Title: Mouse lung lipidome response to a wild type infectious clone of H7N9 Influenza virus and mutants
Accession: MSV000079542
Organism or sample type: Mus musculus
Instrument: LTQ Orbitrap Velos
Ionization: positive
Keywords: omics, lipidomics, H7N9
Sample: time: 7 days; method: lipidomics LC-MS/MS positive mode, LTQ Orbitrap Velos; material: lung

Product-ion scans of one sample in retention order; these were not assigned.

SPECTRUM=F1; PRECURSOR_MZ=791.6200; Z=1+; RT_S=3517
m/z          int [%]
183.9970     100
184.9876     35
185.9843     22
748.6456     7
650.6476     5
649.6568     4
747.6034     3
187.0176     3

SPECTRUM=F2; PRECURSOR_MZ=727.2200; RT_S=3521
m/z          int [%]
683.6271     100
602.5397     76
684.5424     61
364.3536     45
365.2401     40
603.4943     34
682.6121     23
667.6641     22
586.7587     20
709.5724     20
668.6494     19
454.3921     17
708.9310     16
580.6141     14
629.5583     14
363.3997     11
415.2002     10
453.3755     10
389.3069     9
554.1637     8
414.3029     8
552.6194     7
585.8024     7
338.3379     6
390.3304     6
548.6501     6
628.6256     6
366.2987     6
262.2062     5
488.4763     5
551.6669     5
576.6378     5
604.8098     5
698.7623     4
691.8959     4
391.2878     4

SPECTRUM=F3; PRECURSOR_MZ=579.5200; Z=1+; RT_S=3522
m/z          int [%]
266.2651     100
265.2707     76
239.2084     45
240.2109     42
267.2440     31
322.2762     23
247.2680     21
248.2359     21
314.2694     15
321.2752     13
241.2201     11
313.2970     10
135.1489     10
504.5934     9
149.0466     9
323.3079     8
137.0799     8
505.6062     8
249.2664     8
165.1785     8
315.3004     7
123.1464     7
151.0999     7
136.0442     7
150.0854     6
152.1411     6
221.2593     6
138.1842     4
163.1241     4
222.2796     4
166.1771     3
121.0560     3
298.3235     3
164.2054     3
125.1220     3
304.3375     2

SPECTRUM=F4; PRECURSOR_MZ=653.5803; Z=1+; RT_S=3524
m/z          int [%]
380.3030     100
576.5685     96
356.2727     88
379.3080     80
355.2951     73
548.5260     26
636.6072     20
408.3643     15
263.2587     15
407.3039     13
264.2063     12
341.2636     11
313.2317     10
635.6008     10
381.3442     9
382.3445     8
575.6044     5
608.5421     5
618.6128     4
369.3452     4
245.2503     4
371.2313     4
354.3319     4
547.5951     3
353.3192     3
357.1192     3
297.2628     3
597.6116     2
246.2805     2
499.4211     2
590.5358     2
415.4867     2
577.3491     2
267.2902     2

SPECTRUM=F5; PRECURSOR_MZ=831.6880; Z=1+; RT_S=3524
m/z          int [%]
183.9845     100
446.3486     29
447.3684     25
813.7349     16
385.2673     7
386.2577     6
771.6494     4
772.6398     4
787.6007     4
812.8679     3
690.6930     2
773.5730     2

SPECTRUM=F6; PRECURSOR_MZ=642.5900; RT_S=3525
m/z          int [%]
624.6784     100
578.6567     98
579.6207     24
284.3201     19
309.2636     18
623.8506     18
285.3444     14
313.2890     14
606.6276     13
312.3841     12
283.2746     12
625.5736     11
384.3622     11
412.3553     10
253.2223     10
607.5776     10
361.3844     9
355.3127     8
560.7388     8
314.2929     7
286.3286     7
348.3859     6
501.3742     5
372.3601     5
374.3218     5
291.2390     5
597.5716     4
584.2752     4
371.2963     4
461.4067     4
281.2510     4
341.3069     4
243.1756     4
561.5995     4
554.5886     4
156.9955     4

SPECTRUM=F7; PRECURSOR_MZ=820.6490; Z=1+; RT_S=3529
m/z          int [%]
184.0720     100
679.5582     18
164.0072     11
657.5760     9
120.9654     7
124.9990     3
777.5366     2
146.9807     2

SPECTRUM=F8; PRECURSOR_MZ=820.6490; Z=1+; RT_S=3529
m/z          int [%]
679.6625     100
777.6141     67
762.6805     45
761.6249     38
183.9939     28
635.6548     18
760.6272     17
802.7153     15
678.6558     9
776.6404     9
757.7694     8
778.5844     6
697.6658     4
775.8778     4
680.6011     4
803.7426     3
801.7533     3
739.8944     3
677.4866     2
763.6390     2
637.6650     2
634.7059     2

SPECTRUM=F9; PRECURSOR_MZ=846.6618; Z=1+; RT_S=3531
m/z          int [%]
705.6476     100
803.5968     86
661.7741     52
184.0558     13
788.7512     13
828.5165     11
723.7080     10
787.7075     9
786.9454     7
661.1163     6
564.3120     5
783.8123     4
662.5513     3
684.7896     3
562.3316     3
829.3302     3
706.7408     3
704.8359     3
804.4587     2
801.7806     2
716.6340     2
810.7697     2

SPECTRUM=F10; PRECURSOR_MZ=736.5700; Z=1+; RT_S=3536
m/z          int [%]
184.0720     100
185.0756     25
186.0762     11
124.9990     6
294.3128     5
266.2824     2

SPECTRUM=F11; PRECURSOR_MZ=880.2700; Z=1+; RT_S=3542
m/z          int [%]
237.0776     100
238.0783     24
239.0744     22
311.0961     6
163.0595     5
223.0624     3
313.0927     3
312.0967     2

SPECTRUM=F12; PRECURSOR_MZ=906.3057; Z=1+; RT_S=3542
m/z          int [%]
829.3079     100
845.8068     14
842.9180     14
429.1519     14
237.1477     9
887.9404     9
824.8517     9
355.1979     7
504.5198     7
562.3101     7
888.7509     7
300.0579     6
620.5123     6
371.1353     6
560.4863     6
846.7760     6
341.0563     5
604.4386     5
607.3280     5
821.9015     5
550.5281     5
862.5308     5
843.8196     5
377.3258     4
889.7219     4
674.3275     4
311.2727     4
544.5449     4
798.8691     3
721.7808     3
583.6702     3
784.5681     3
184.1930     3
854.4457     3
778.4537     3
532.5081     3

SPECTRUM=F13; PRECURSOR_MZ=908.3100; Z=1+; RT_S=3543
m/z          int [%]
831.2632     100
848.8018     38
889.7552     34
830.5225     27
647.6274     17
490.4194     13
844.8429     13
690.8173     12
355.0671     12
891.6124     11
771.2931     10
237.0669     10
550.1107     10
785.7578     9
873.8079     9
431.1790     9
189.1828     9
385.3357     8
507.5263     8
429.1383     8
371.2169     7
445.2931     7
504.4366     7
563.2647     7
267.1132     7
307.2583     6
306.0615     6
357.1106     6
776.5009     6
812.7621     6
430.1429     6
652.0939     6
249.0801     5
834.8926     5
281.2750     5
809.3115     5

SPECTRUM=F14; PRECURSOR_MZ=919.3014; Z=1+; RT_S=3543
m/z          int [%]
837.9387     100
901.0222     74
859.6826     59
901.7948     46
586.5649     35
834.8710     31
819.6163     27
873.9280     26
858.8149     22
585.4162     21
561.7149     19
775.5309     18
736.8075     18
612.6056     17
279.1801     17
604.4321     16
635.6001     16
563.5154     15
863.6631     15
218.2546     15
687.6470     15
824.0297     14
735.7073     14
504.0918     14
856.7205     14
860.7750     14
269.2722     13
690.7080     13
862.8837     13
717.9513     13
801.7788     12
575.6199     12
869.8022     11
830.9423     11
532.6104     10
875.1519     10

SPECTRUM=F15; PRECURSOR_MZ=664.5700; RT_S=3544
m/z          int [%]
647.6340     100
608.5044     61
342.3521     44
343.3365     31
341.3540     26
629.6524     21
646.6591     11
607.5069     9
288.2526     8
552.4027     8
362.3070     6
311.3103     6
309.3187     5
648.2640     5
287.2321     5
363.3265     5
289.2598     4
361.3138     3
270.3092     3
551.4385     2
269.2388     2

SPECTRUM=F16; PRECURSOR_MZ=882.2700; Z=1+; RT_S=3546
m/z          int [%]
237.0776     100
239.0743     62
238.0782     45
240.0752     12
163.0592     5
311.0960     4
313.0943     4
241.0715     3
223.0618     3
312.0957     3

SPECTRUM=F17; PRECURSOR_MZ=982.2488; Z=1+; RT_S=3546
m/z          int [%]
433.2296     100
355.0710     38
434.2314     24
565.9564     23
722.5974     23
543.4253     22
281.0487     22
160.1897     21
150.1965     21
108.0106     21
451.2331     20
324.2284     19
595.4197     18
97.9624      17

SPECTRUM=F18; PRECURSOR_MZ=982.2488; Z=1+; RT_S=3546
m/z          int [%]
433.2163     100
355.0464     95
371.0884     81
445.1296     81
429.0766     58
340.9828     52
281.0543     46
266.9369     30
519.2127     30
963.8827     19
297.0740     18
431.2377     17
503.1133     12
434.1876     12
415.0894     11
264.8705     10
325.0143     9
964.9071     9
250.9216     8
222.9220     7
207.0672     5
432.2170     5
373.2226     4
945.9464     4
326.9934     4
808.7834     4
313.2697     4
248.9805     4
593.2184     4
444.1901     3
521.2384     3
697.7137     3
405.2461     3
922.8866     3
678.6887     3
802.9183     3

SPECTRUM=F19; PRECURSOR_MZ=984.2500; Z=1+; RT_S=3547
m/z          int [%]
371.2379     100
429.1583     74
373.1879     73
445.2198     69
355.1156     68
281.1305     67
356.1142     66
341.0060     57
343.1635     54
267.0052     49
357.0789     44
520.3148     41
447.2000     40
430.1957     39
372.1511     38
966.1162     34
434.2955     31
283.1050     30
431.3010     25
299.0266     25
967.3143     23
446.3753     21
519.2435     18
269.0084     17
504.2878     16
268.1160     16
342.0375     16
282.1986     15
505.2726     14
596.2162     14
461.4494     13
797.8208     12
375.2115     10
435.1689     10
250.8330     10
223.0365     9

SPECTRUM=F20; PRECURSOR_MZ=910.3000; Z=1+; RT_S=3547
m/z          int [%]
649.5212     100
833.3359     99
282.9863     87
650.6412     74
305.8968     52
891.8181     38
850.3926     36
832.5709     33
892.7493     30
627.6074     27
237.8704     23
357.1212     20
808.7576     19
825.7229     17
790.7057     16
628.8145     16
853.0386     15
605.6708     14
492.4522     12
504.4601     12
821.9060     11
431.0921     11
506.1725     11
689.5261     10
475.5578     10
795.5432     10
569.6964     9
552.3997     9
859.3907     9
673.6084     9
257.9329     8
461.4321     8
610.5173     8
851.9031     8
645.7853     8
295.2942     8

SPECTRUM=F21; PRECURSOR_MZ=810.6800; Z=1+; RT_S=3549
m/z          int [%]
184.0722     100
146.9810     43
627.5276     33
605.5469     17
751.5178     8
264.2672     5
124.9990     3

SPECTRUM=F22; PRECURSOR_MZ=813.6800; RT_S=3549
m/z          int [%]
184.0131     100
628.5868     23
795.7529     12
753.5981     12
185.0181     9
794.7566     5
754.6279     5
627.5867     2
629.6493     2

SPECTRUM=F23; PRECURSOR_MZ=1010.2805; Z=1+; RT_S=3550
m/z          int [%]
433.2695     100
434.4086     69
435.3052     40
991.9735     34
992.9940     29
281.1020     27
429.2121     24
445.0854     23
341.0869     20
431.3254     18
371.1561     17
432.2407     13
355.0605     13
415.1822     11
325.0732     11
313.2806     10
729.6533     10
696.7683     8
599.6836     8
400.2892     8
519.2648     7
951.9259     7
731.5818     6
436.4406     6
773.6377     6
250.8357     6
514.5957     6
370.4124     5
402.3517     5
458.3768     5
985.2993     5
403.2894     4
708.8873     4
401.3547     4
728.5953     4
267.0331     4

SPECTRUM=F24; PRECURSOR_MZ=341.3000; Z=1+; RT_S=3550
m/z          int [%]
285.2558     100
267.2421     60
97.0922      34
95.0620      32
109.0659     25
111.0870     22
81.1026      22
123.0491     22
137.0333     19
249.2217     17
266.2258     10
151.1308     9
265.2057     8
323.2571     8
248.2723     6
135.1200     5
165.1798     5
179.2083     4
167.2149     4
121.0524     4
281.1282     4
193.2173     3
139.1081     3
153.0628     3
247.2731     3
187.1634     3
286.0464     3
103.0559     3
325.0702     2
136.0463     2
229.2884     2

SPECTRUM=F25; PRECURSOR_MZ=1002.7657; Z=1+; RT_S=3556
m/z          int [%]
984.9512     100
914.9010     26
939.8728     22
943.5934     18
901.3094     17
784.7222     15
843.2656     13
897.9929     13
969.0594     12
347.3234     12
877.1539     12
822.7329     12
949.7234     11
562.3617     10
942.3431     10
933.9226     10
755.7527     9
305.2496     9
468.4231     9
911.8899     9
304.1835     9
845.7301     8
589.6417     8
398.2107     8
278.1033     8
904.0549     8
545.5278     8
798.9512     8
884.7275     7
745.3177     7
905.9268     7
853.8094     7
926.6763     7
721.4420     7
349.2001     7
619.8883     6

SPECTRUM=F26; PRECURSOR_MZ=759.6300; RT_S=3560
m/z          int [%]
184.0134     100
741.7087     17
661.6947     11
618.6962     10
184.9389     3
463.2219     3
700.5323     3
391.2757     3
392.3254     2
393.3397     2

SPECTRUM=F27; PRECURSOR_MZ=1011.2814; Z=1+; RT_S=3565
m/z          int [%]
730.5226     100
994.0197     49
729.6395     31
994.9664     26
445.1559     16
402.2997     16
731.4934     15
403.2280     12
355.1858     12
371.1125     11
732.6910     10
281.1124     10
429.1188     9
951.8864     9
952.7670     9
373.2111     9
970.9738     9
708.4164     9
923.0864     8
389.3911     8
340.9881     7
446.1499     7
533.4893     7
979.7653     7
433.2579     7
343.0575     6
1007.2812    6
807.8918     6
375.1166     6
912.3197     6
953.7194     6
401.1786     5
520.1272     5
628.4705     5
599.8099     5
357.0330     5

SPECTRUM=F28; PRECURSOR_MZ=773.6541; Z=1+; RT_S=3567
m/z          int [%]
184.0564     100
731.6042     43
650.6708     29
633.6539     13
756.7341     13
185.0477     12
651.6237     4
390.3167     4
755.7045     3
496.4911     2
715.5436     2
414.2584     2

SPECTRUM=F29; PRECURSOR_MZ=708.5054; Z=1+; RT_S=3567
m/z          int [%]
551.3245     100
607.3871     67
495.2626     62
184.0720     36
663.4490     15
185.0757     9
186.0763     4
439.2013     3

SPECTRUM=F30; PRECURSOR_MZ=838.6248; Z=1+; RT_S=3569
m/z          int [%]
653.5985     100
183.9890     75
778.6398     71
779.6322     26
780.6487     13
654.5830     10
777.6610     7
652.6292     6
756.5751     4
655.6195     4
791.6881     4
651.6183     3
820.7458     3
697.6709     2

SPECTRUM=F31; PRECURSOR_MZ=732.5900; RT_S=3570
m/z          int [%]
591.6125     100
184.0150     38
393.3239     19
392.2916     12
394.3112     11
365.2803     9
714.6375     9
364.2803     7
366.2679     6
340.2870     4
368.3421     4
592.2805     4
339.2557     3
367.3000     2
341.3259     2

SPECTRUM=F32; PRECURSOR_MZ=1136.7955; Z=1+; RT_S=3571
m/z          int [%]
1118.8214    100
632.7837     37
650.8075     12
956.9229     6
812.7158     6
974.7772     6
794.7750     4
1073.9539    2
1092.3199    2
1119.5090    2

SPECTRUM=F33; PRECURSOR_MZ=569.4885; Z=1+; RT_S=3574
m/z          int [%]
551.4867     100
285.2202     80
267.1964     75
215.1669     33
303.2619     11
552.6636     9
513.4639     9
191.2177     7
506.5545     7
177.1704     7
189.1807     6
211.0717     6
187.2068     6
524.5371     5
213.1728     5
201.1583     5
173.0470     5
229.2323     5
257.2374     4
161.1687     4
511.4765     4
533.6931     4
175.2194     4
147.1141     4
227.2665     3
195.0901     3
243.0898     3
487.6982     3
429.2615     3
299.2535     3
241.2112     2
225.1825     2
311.1265     2
466.4323     2
351.1081     2
352.3662     2

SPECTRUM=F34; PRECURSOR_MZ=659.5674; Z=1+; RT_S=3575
m/z          int [%]
641.7452     100
641.0941     57
642.5988     49
336.2015     36
599.5251     28
321.3635     20
377.4172     19
551.3094     19
319.3042     18
624.6891     18
585.3571     18
569.6427     17
601.4763     16
559.6942     15
651.2332     15
375.3922     15
547.3148     15
627.6277     14
571.5226     13
299.2292     12
374.4270     12
596.3671     11
373.2394     11
460.3268     10
421.1745     10
371.2331     10
237.1235     9
565.2376     9
581.6256     9
267.1195     8
614.5461     8
583.7218     8
568.6429     8
266.1312     8
603.6298     8
342.7459     7

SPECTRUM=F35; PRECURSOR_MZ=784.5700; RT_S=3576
m/z          int [%]
184.0721     100
146.9809     93
601.5125     87
725.5023     60
579.5307     44
784.5775     41
643.5911     5
185.0757     4
441.2349     4
207.9964     3
724.5612     2
600.5582     2
394.3364     2
725.6170     2

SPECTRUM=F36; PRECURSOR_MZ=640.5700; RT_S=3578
m/z          int [%]
283.2613     100
312.2956     94
284.2648     89
311.2923     75
313.2989     20
285.2675     14
367.2811     12
381.2970     7
395.3099     7
100.1117     6
369.2952     6
308.2998     5
341.2650     5
97.1000      4
121.1007     4
95.0853      4
171.7865     3
184.0718     3
109.1002     3
633.1038     3
219.9662     3
137.0629     3
177.1163     3
92.0245      3
354.3065     3
307.7577     3
93.0710      3

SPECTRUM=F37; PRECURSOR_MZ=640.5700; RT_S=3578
m/z          int [%]
605.5974     100
342.3146     51
623.6118     46
312.2917     42
343.3070     40
283.2441     38
341.2838     35
284.2486     34
311.2790     33
338.2797     28
339.2841     20
337.2674     15
622.6911     12
367.3705     8
313.2841     6
604.9057     6
549.5396     5
577.6091     5
285.2359     5
621.7039     4
381.3082     4
606.2540     3
395.3991     3
603.6389     3
563.5779     3
307.3093     3
369.4040     3
264.3249     3
263.2473     3
340.2741     3
535.5502     2
523.5190     2
595.7218     2
559.4583     2
355.2841     2
361.3912     2

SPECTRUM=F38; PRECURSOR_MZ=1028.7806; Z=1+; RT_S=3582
m/z          int [%]
1010.8953    100
747.6239     79
402.4097     41
810.7354     32
969.0421     30
426.3837     27
965.8851     19
406.3776     19
624.6240     17
768.6470     17
899.8406     17
724.9102     15
775.6842     15
966.7533     14
1011.8452    14
749.6246     14
881.9375     14
437.3528     14
969.7743     13
467.4677     13
970.8698     12
929.9816     12
944.0702     12
414.7294     11
744.4386     10
857.0665     10
938.0168     10
475.5435     10
404.1760     9
814.8895     9
764.9758     8
954.8647     8
882.9004     8
772.4849     8
647.6101     8
697.6919     8

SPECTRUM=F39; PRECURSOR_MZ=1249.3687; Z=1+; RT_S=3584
m/z          int [%]
1187.4017    100
429.0269     83
503.1486     64
430.1282     41
355.0659     40
281.0785     27
504.1947     25
740.4211     22
282.2265     22
1232.3079    19
371.0502     19
445.2477     18
920.0482     18
431.0811     18
1113.5388    15
1171.3077    15
751.6093     14
505.1415     14
357.1423     13
980.3754     12
957.9200     10
415.0085     9
922.6078     9
942.5629     9
1124.1720    8
264.9948     7
871.0149     7
269.0038     7
327.0464     6
1214.7164    6
416.0981     6
725.5996     6
1232.9597    5
578.1133     5
726.9320     5
813.7560     5

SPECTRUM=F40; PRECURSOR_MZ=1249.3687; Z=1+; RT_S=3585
m/z          int [%]
429.1202     100
1186.1649    64
503.1871     33
355.0519     31
430.1434     31
340.9976     30
281.0426     16
1203.6777    14
1177.9078    12
282.0833     11
1213.8851    11
356.0931     10
504.1410     10
893.8680     9
1170.6703    9
881.7817     9
864.7672     8
520.0828     8
369.2247     7
958.0398     7
1217.0729    7
445.2172     7
519.4114     7
572.4246     6
578.1746     6
325.9839     6
650.5149     6
699.8868     6
327.0188     6
790.5210     6
841.9552     6
371.1498     5
577.2606     5
508.2665     5
844.6860     4
1080.7938    4
